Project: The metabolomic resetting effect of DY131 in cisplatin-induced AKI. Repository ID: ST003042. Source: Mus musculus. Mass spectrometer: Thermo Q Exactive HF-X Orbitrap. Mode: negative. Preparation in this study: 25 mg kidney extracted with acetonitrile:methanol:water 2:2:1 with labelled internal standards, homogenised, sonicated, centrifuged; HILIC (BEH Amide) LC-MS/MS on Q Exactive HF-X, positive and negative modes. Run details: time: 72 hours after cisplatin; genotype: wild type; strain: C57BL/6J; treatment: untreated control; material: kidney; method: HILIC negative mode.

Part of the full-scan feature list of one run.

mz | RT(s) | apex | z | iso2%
185.081 | 8 | 2.4e4 | - | -
221.066 | 10 | 3.2e4 | - | -
153.029 | 10 | 2.5e4 | - | -
368.207 | 11 | 1.5e4 | - | -
100.003 | 12 | 2.4e4 | - | -
160.039 | 12 | 1.5e4 | - | -
253.216 | 14 | 2.2e4 | - | -
253.092 | 14 | 1.8e4 | - | -
82.040 | 15 | 1.3e4 | - | -
387.117 | 17 | 7.7e4 | - | -
184.937 | 19 | 1.7e4 | - | -
205.159 | 19 | 1.4e4 | - | -
87.007 | 21 | 1.2e5 | - | -
87.044 | 25 | 1.2e5 | - | -
83.024 | 27 | 8.4e4 | - | -
161.044 | 30 | 1.0e5 | - | -
677.534 | 32 | 2.4e5 | - | -
130.943 | 34 | 2.1e5 | - | -
179.037 | 35 | 1.3e5 | - | -
163.017 | 38 | 1.5e5 | - | -
786.505 | 40 | 2.4e5 | - | -
179.037 | 41 | 1.2e5 | - | -
115.075 | 42 | 1.4e5 | - | -
822.566 | 42 | 1.2e5 | - | -
297.152 | 43 | 1.6e5 | - | -
483.116 | 43 | 2.2e5 | - | -
377.236 | 43 | 1.5e5 | - | -
451.089 | 43 | 1.2e5 | - | -
399.274 | 44 | 1.8e5 | - | -
138.969 | 44 | 1.7e5 | - | -
166.993 | 44 | 1.7e5 | - | -
375.220 | 44 | 1.4e5 | - | -
147.029 | 44 | 1.1e5 | - | -
183.048 | 44 | 9.6e4 | - | -
207.050 | 45 | 2.0e5 | - | -
397.258 | 45 | 1.6e5 | - | -
125.928 | 45 | 1.3e5 | - | -
103.039 | 45 | 5.3e4 | - | -
237.185 | 46 | 2.5e5 | - | -
139.937 | 46 | 1.8e5 | - | -
795.513 | 46 | 1.5e5 | - | -
178.050 | 46 | 7.8e4 | - | -
496.246 | 47 | 1.3e5 | - | -
155.960 | 47 | 1.2e5 | - | -
149.985 | 47 | 1.2e5 | - | -
167.978 | 47 | 1.1e5 | - | -
109.941 | 48 | 1.3e5 | - | -
83.024 | 49 | 2.5e5 | - | -
152.985 | 49 | 2.4e5 | - | -
195.007 | 49 | 1.7e5 | - | -
476.277 | 49 | 1.3e5 | - | -
161.045 | 49 | 1.2e5 | - | -
164.985 | 49 | 1.2e5 | - | -
348.148 | 49 | 7.7e4 | - | -
312.171 | 49 | 7.3e4 | - | -
162.019 | 49 | 5.9e4 | - | -
188.019 | 50 | 9.1e4 | - | -
160.039 | 50 | 8.5e4 | - | -
191.055 | 50 | 5.0e4 | - | -
201.009 | 51 | 8.9e4 | - | -
448.246 | 51 | 4.8e4 | - | -
347.963 | 51 | 4.5e4 | - | -
155.107 | 52 | 1.4e5 | - | -
225.007 | 52 | 1.4e5 | - | -
156.990 | 52 | 1.1e5 | - | -
822.565 | 52 | 7.3e4 | - | -
179.996 | 52 | 5.8e4 | - | -
889.580 | 52 | 3.3e4 | - | -
169.122 | 53 | 1.1e5 | - | -
838.559 | 53 | 9.7e4 | - | -
172.024 | 53 | 9.5e4 | - | -
84.008 | 53 | 5.8e4 | - | -
225.149 | 53 | 5.6e4 | - | -
202.017 | 53 | 5.1e4 | - | -
221.081 | 53 | 4.4e4 | - | -
227.996 | 53 | 4.1e4 | - | -
112.003 | 54 | 2.4e5 | - | -
144.029 | 54 | 1.7e5 | - | -
351.963 | 54 | 1.3e5 | - | -
845.609 | 54 | 1.2e5 | - | -
349.962 | 54 | 8.4e4 | - | -
204.050 | 54 | 6.9e4 | - | -
198.040 | 54 | 5.5e4 | - | -
186.956 | 54 | 4.0e4 | - | -
217.002 | 55 | 9.5e4 | - | -
430.242 | 55 | 5.0e4 | - | -
92.024 | 55 | 5.0e4 | - | -
350.964 | 55 | 4.4e4 | - | -
348.965 | 55 | 3.9e4 | - | -
170.045 | 55 | 3.6e4 | - | -
293.063 | 56 | 1.1e5 | - | -
274.923 | 56 | 6.5e4 | - | -
737.476 | 56 | 6.2e4 | - | -
326.186 | 57 | 3.6e4 | - | -
844.607 | 58 | 2.5e5 | - | -
111.019 | 58 | 1.9e5 | - | -
384.257 | 58 | 1.1e5 | - | -
158.008 | 58 | 8.9e4 | - | -
386.273 | 58 | 4.0e4 | - | -
243.992 | 59 | 2.5e5 | - | -
241.180 | 59 | 1.4e5 | - | -
392.174 | 59 | 1.2e5 | - | -
382.241 | 59 | 9.4e4 | - | -
482.120 | 59 | 5.6e4 | - | -
76.969 | 59 | 4.6e4 | - | -
236.105 | 60 | 2.4e5 | - | -
483.116 | 60 | 2.3e5 | 1 | -
221.154 | 60 | 2.0e5 | - | -
736.493 | 60 | 1.6e5 | - | -
154.036 | 60 | 1.6e5 | - | -
408.168 | 60 | 1.5e5 | - | -
163.039 | 60 | 1.2e5 | - | -
807.516 | 60 | 1.2e5 | - | -
100.003 | 60 | 7.3e4 | - | -
213.149 | 60 | 4.9e4 | - | -
295.227 | 61 | 2.4e5 | - | -
724.521 | 61 | 9.5e4 | - | -
194.012 | 61 | 8.3e4 | - | -
199.133 | 61 | 7.6e4 | - | -
264.090 | 61 | 4.0e4 | - | -
309.170 | 62 | 2.5e5 | - | -
185.118 | 62 | 2.0e5 | - | -
271.227 | 62 | 1.7e5 | - | -
750.541 | 62 | 1.6e5 | - | -
269.212 | 62 | 1.4e5 | - | -
228.033 | 62 | 1.3e5 | - | -
222.080 | 62 | 1.2e5 | - | -
256.064 | 62 | 1.1e5 | - | -
156.000 | 62 | 9.6e4 | - | -
165.091 | 62 | 8.6e4 | - | -
267.196 | 62 | 7.7e4 | - | -
142.050 | 62 | 7.2e4 | - | -
208.013 | 62 | 6.0e4 | - | -
167.978 | 62 | 4.8e4 | - | -
150.022 | 62 | 8.4e4 | - | -
354.247 | 62 | 5.4e4 | - | -
228.990 | 62 | 5.0e4 | - | -
112.050 | 63 | 2.3e5 | - | -
874.595 | 63 | 2.0e5 | 1 | -
220.046 | 63 | 1.3e5 | - | -
277.122 | 63 | 1.1e5 | - | -
147.011 | 63 | 6.9e4 | - | -
792.579 | 64 | 2.2e5 | 1 | -
151.060 | 64 | 1.3e5 | - | -
719.486 | 64 | 9.4e4 | - | -
144.044 | 64 | 6.9e4 | - | -
105.018 | 64 | 5.8e4 | - | -
326.187 | 64 | 5.1e4 | - | -
187.097 | 64 | 2.9e4 | - | -
890.589 | 65 | 2.1e5 | 1 | -
848.581 | 65 | 1.2e5 | - | -
241.180 | 65 | 7.5e4 | - | -
127.014 | 65 | 6.3e4 | - | -
312.171 | 65 | 4.8e4 | - | -
116.034 | 66 | 9.6e4 | - | -
193.008 | 66 | 2.6e4 | - | -
130.013 | 67 | 4.5e4 | - | -
186.076 | 67 | 3.7e4 | - | -
254.049 | 68 | 1.6e5 | - | -
159.065 | 68 | 1.4e5 | - | -
888.576 | 68 | 1.3e5 | 1 | -
223.081 | 69 | 1.3e5 | - | -
218.048 | 69 | 7.4e4 | - | -
836.581 | 69 | 6.1e4 | - | -
90.985 | 69 | 5.4e4 | - | -
197.989 | 69 | 4.4e4 | - | -
227.128 | 70 | 5.3e4 | - | -
236.930 | 70 | 3.5e4 | - | -
169.086 | 70 | 3.1e4 | - | -
97.039 | 71 | 1.4e5 | - | -
238.986 | 71 | 9.9e4 | - | -
226.908 | 71 | 3.3e4 | - | -
163.006 | 71 | 9.7e4 | - | -
153.018 | 71 | 5.0e4 | - | -
118.013 | 71 | 4.6e4 | - | -
199.169 | 71 | 3.6e4 | - | -
93.008 | 71 | 2.7e4 | - | -
206.048 | 72 | 1.4e5 | - | -
263.023 | 72 | 1.1e5 | - | -
247.003 | 72 | 1.0e5 | - | -
229.028 | 72 | 7.3e4 | - | -
320.081 | 72 | 6.7e4 | - | -
557.287 | 72 | 3.8e4 | - | -
121.991 | 73 | 1.2e5 | - | -
299.258 | 73 | 1.0e5 | - | -
824.579 | 73 | 7.6e4 | - | -
183.102 | 73 | 6.5e4 | - | -
202.050 | 73 | 6.1e4 | - | -
122.600 | 73 | 6.0e4 | - | -
182.012 | 73 | 4.4e4 | - | -
221.921 | 73 | 3.8e4 | - | -
71.013 | 74 | 8.5e4 | - | -
144.065 | 75 | 7.1e4 | - | -
293.033 | 75 | 7.0e4 | - | -
867.591 | 76 | 2.2e5 | - | -
156.969 | 76 | 1.4e5 | - | -
190.035 | 76 | 5.0e4 | - | -
81.952 | 76 | 4.8e4 | - | -
211.071 | 77 | 1.6e5 | - | -
132.995 | 77 | 8.7e4 | - | -
179.996 | 77 | 8.4e4 | - | -
172.105 | 77 | 5.3e4 | - | -
206.154 | 77 | 4.3e4 | - | -
484.984 | 78 | 8.5e4 | - | -
838.560 | 78 | 7.0e4 | - | -
160.039 | 78 | 6.1e4 | - | -
103.980 | 78 | 5.9e4 | - | -
237.061 | 79 | 2.5e5 | - | -
374.982 | 79 | 1.9e5 | - | -
312.963 | 79 | 1.0e5 | - | -
351.976 | 79 | 9.9e4 | - | -
156.000 | 79 | 8.0e4 | - | -
214.017 | 80 | 1.6e5 | - | -
202.995 | 80 | 1.1e5 | - | -
822.565 | 80 | 7.7e4 | - | -
353.973 | 80 | 7.5e4 | - | -
213.016 | 80 | 7.3e4 | - | -
289.067 | 81 | 1.0e5 | - | -
130.086 | 82 | 7.0e4 | - | -
344.946 | 83 | 2.6e5 | - | -
348.940 | 83 | 1.7e5 | - | -
238.075 | 83 | 8.0e4 | - | -
787.511 | 83 | 6.8e4 | - | -
110.697 | 84 | 2.1e5 | - | -
272.059 | 85 | 6.6e4 | - | -
97.039 | 88 | 8.2e4 | - | -
179.055 | 89 | 1.6e5 | - | -
869.609 | 89 | 1.4e5 | - | -
166.993 | 89 | 1.4e5 | - | -
278.106 | 89 | 1.2e5 | - | -
874.595 | 89 | 1.0e5 | - | -
891.593 | 89 | 6.9e4 | - | -
889.578 | 89 | 6.5e4 | - | -
156.000 | 89 | 6.2e4 | - | -
824.578 | 89 | 5.8e4 | - | -
845.609 | 90 | 8.2e4 | - | -
153.066 | 90 | 4.6e4 | - | -
90.027 | 90 | 4.2e4 | - | -
86.024 | 91 | 1.1e5 | - | -
156.990 | 91 | 7.9e4 | - | -
92.024 | 92 | 4.4e4 | - | -
278.986 | 92 | 4.0e4 | - | -
158.081 | 92 | 3.9e4 | - | -
892.608 | 93 | 2.0e5 | 1 | 32
207.050 | 93 | 9.6e4 | - | -
836.581 | 93 | 4.9e4 | - | -
291.018 | 93 | 4.1e4 | - | -
823.567 | 93 | 3.9e4 | - | -
838.560 | 94 | 4.9e4 | - | -
187.097 | 94 | 3.8e4 | - | -
103.980 | 95 | 6.4e4 | - | -
107.035 | 95 | 5.1e4 | - | -
185.118 | 95 | 4.5e4 | - | -
178.050 | 96 | 2.4e5 | - | -
131.993 | 96 | 2.0e5 | - | -
277.059 | 96 | 1.1e5 | - | -
181.086 | 96 | 7.4e4 | - | -
208.008 | 96 | 6.8e4 | - | -
284.267 | 96 | 4.6e4 | - | -
152.985 | 97 | 1.2e5 | - | -
557.286 | 97 | 6.6e4 | - | -
187.133 | 97 | 6.4e4 | - | -
227.201 | 97 | 4.5e4 | - | -
211.047 | 97 | 4.0e4 | - | -
126.030 | 98 | 9.1e4 | - | -
221.029 | 98 | 6.2e4 | - | -
408.068 | 98 | 4.9e4 | - | -
312.171 | 98 | 4.8e4 | - | -
236.105 | 98 | 4.0e4 | - | -
219.014 | 98 | 4.0e4 | - | -
303.232 | 99 | 7.9e4 | - | -
162.019 | 99 | 7.3e4 | - | -
127.002 | 99 | 6.7e4 | - | -
351.056 | 99 | 6.6e4 | - | -
720.497 | 99 | 6.2e4 | - | -
193.071 | 99 | 5.1e4 | - | -
209.045 | 99 | 4.2e4 | - | -
227.014 | 99 | 2.9e4 | - | -
281.248 | 99 | 2.0e5 | - | -
279.232 | 99 | 2.0e5 | - | -
736.493 | 99 | 2.0e5 | - | -
175.024 | 99 | 1.8e5 | - | -
143.107 | 99 | 1.5e5 | - | -
742.538 | 99 | 1.5e5 | - | -
154.036 | 99 | 1.1e5 | - | -
226.071 | 99 | 6.0e4 | - | -
714.506 | 99 | 5.9e4 | - | -
156.065 | 99 | 4.4e4 | - | -
160.040 | 99 | 4.4e4 | - | -
393.050 | 99 | 3.8e4 | - | -
230.121 | 99 | 3.7e4 | - | -
251.016 | 100 | 1.4e5 | - | -
213.016 | 100 | 1.4e5 | - | -
144.029 | 100 | 9.2e4 | - | -
225.149 | 100 | 8.0e4 | - | -
199.060 | 100 | 6.0e4 | - | -
215.013 | 100 | 5.9e4 | - | -
156.000 | 100 | 5.3e4 | - | -
409.272 | 100 | 3.4e4 | - | -
191.019 | 101 | 1.4e5 | - | -
164.020 | 101 | 1.4e5 | - | -
293.176 | 101 | 9.8e4 | - | -
127.014 | 101 | 6.8e4 | - | -
183.102 | 101 | 4.6e4 | - | -
91.029 | 101 | 3.3e4 | - | -
509.289 | 102 | 1.0e5 | - | -
531.272 | 102 | 4.7e4 | - | -
908.564 | 102 | 4.4e4 | 1 | -
185.081 | 102 | 3.4e4 | - | -
281.051 | 103 | 9.3e4 | - | -
824.576 | 103 | 5.6e4 | - | -
296.062 | 105 | 4.3e4 | - | -
329.919 | 105 | 2.9e4 | - | -
239.077 | 106 | 4.0e4 | - | -
233.154 | 106 | 3.7e4 | - | -
81.952 | 106 | 2.7e4 | - | -
214.017 | 107 | 2.0e4 | - | -
869.609 | 108 | 1.6e5 | - | -
173.117 | 108 | 7.0e4 | - | -
245.140 | 108 | 4.2e4 | - | -
327.921 | 108 | 3.7e4 | - | -
160.024 | 108 | 3.6e4 | - | -
836.581 | 108 | 4.8e4 | - | -
170.008 | 108 | 4.1e4 | - | -
329.030 | 109 | 2.1e5 | - | -
826.594 | 109 | 6.5e4 | - | -
153.066 | 109 | 4.4e4 | - | -
187.097 | 109 | 4.0e4 | - | -
158.910 | 109 | 3.5e4 | - | -
188.019 | 109 | 3.3e4 | - | -
216.014 | 109 | 2.9e4 | - | -
313.086 | 110 | 4.8e4 | - | -
331.078 | 111 | 6.9e4 | - | -
272.059 | 112 | 1.2e5 | - | -
94.029 | 112 | 7.5e4 | - | -
250.087 | 112 | 4.6e4 | - | -
184.060 | 113 | 1.3e5 | - | -
170.996 | 113 | 7.3e4 | - | -
279.101 | 113 | 4.8e4 | - | -
263.043 | 114 | 4.6e4 | - | -
133.049 | 115 | 8.4e4 | - | -
870.617 | 115 | 7.5e4 | - | -
241.217 | 115 | 2.2e4 | - | -
197.092 | 115 | 1.8e4 | - | -
187.036 | 116 | 1.8e5 | - | -
179.093 | 116 | 1.4e5 | - | -
823.566 | 117 | 5.9e4 | - | -
162.040 | 118 | 2.7e4 | - | -
507.271 | 118 | 1.1e5 | 1 | -
284.267 | 118 | 3.1e4 | - | -
208.013 | 118 | 2.6e4 | - | -
207.024 | 119 | 1.6e5 | - | -
219.175 | 119 | 2.7e4 | - | -
116.927 | 120 | 2.4e5 | - | -
751.546 | 120 | 5.1e4 | - | -
193.008 | 120 | 3.6e4 | - | -
768.544 | 121 | 1.7e5 | - | -
168.029 | 121 | 1.6e4 | - | -
206.031 | 122 | 2.4e5 | - | -
97.039 | 122 | 9.6e4 | - | -
760.493 | 122 | 6.4e4 | - | -
195.086 | 122 | 5.3e4 | - | -
724.523 | 122 | 4.9e4 | - | -
165.054 | 123 | 1.5e5 | - | -
393.050 | 123 | 5.6e4 | - | -
437.075 | 123 | 5.3e4 | - | -
142.050 | 123 | 5.1e4 | - | -
228.990 | 123 | 3.7e4 | - | -
277.002 | 123 | 2.8e4 | - | -
265.075 | 124 | 2.7e4 | - | -
252.087 | 125 | 7.4e4 | - | -
838.559 | 125 | 7.4e4 | - | -
149.968 | 126 | 6.5e4 | - | -
160.910 | 126 | 2.6e4 | - | -
124.006 | 127 | 8.8e4 | - | -
85.003 | 128 | 1.8e5 | - | -
213.112 | 128 | 5.1e4 | - | -
199.169 | 128 | 4.1e4 | - | -
233.154 | 128 | 2.5e4 | - | -
208.027 | 129 | 1.9e5 | - | -
230.121 | 129 | 7.5e4 | - | -
197.005 | 129 | 6.2e4 | - | -
320.081 | 129 | 2.6e4 | - | -
109.941 | 130 | 6.3e4 | - | -
760.492 | 130 | 6.0e4 | - | -
183.015 | 131 | 2.4e5 | - | -
843.594 | 131 | 2.3e5 | - | -
97.003 | 131 | 2.1e5 | - | -
185.081 | 131 | 4.6e4 | - | -
250.144 | 131 | 4.0e4 | - | -
192.052 | 131 | 3.7e4 | - | -
153.066 | 131 | 2.6e4 | - | -
270.207 | 131 | 2.5e4 | - | -
172.035 | 132 | 1.1e5 | - | -
157.959 | 132 | 4.1e4 | - | -
284.267 | 132 | 3.1e4 | - | -
294.207 | 133 | 8.6e4 | - | -
160.039 | 133 | 4.1e4 | - | -
158.081 | 133 | 3.6e4 | - | -
215.041 | 134 | 6.3e4 | - | -
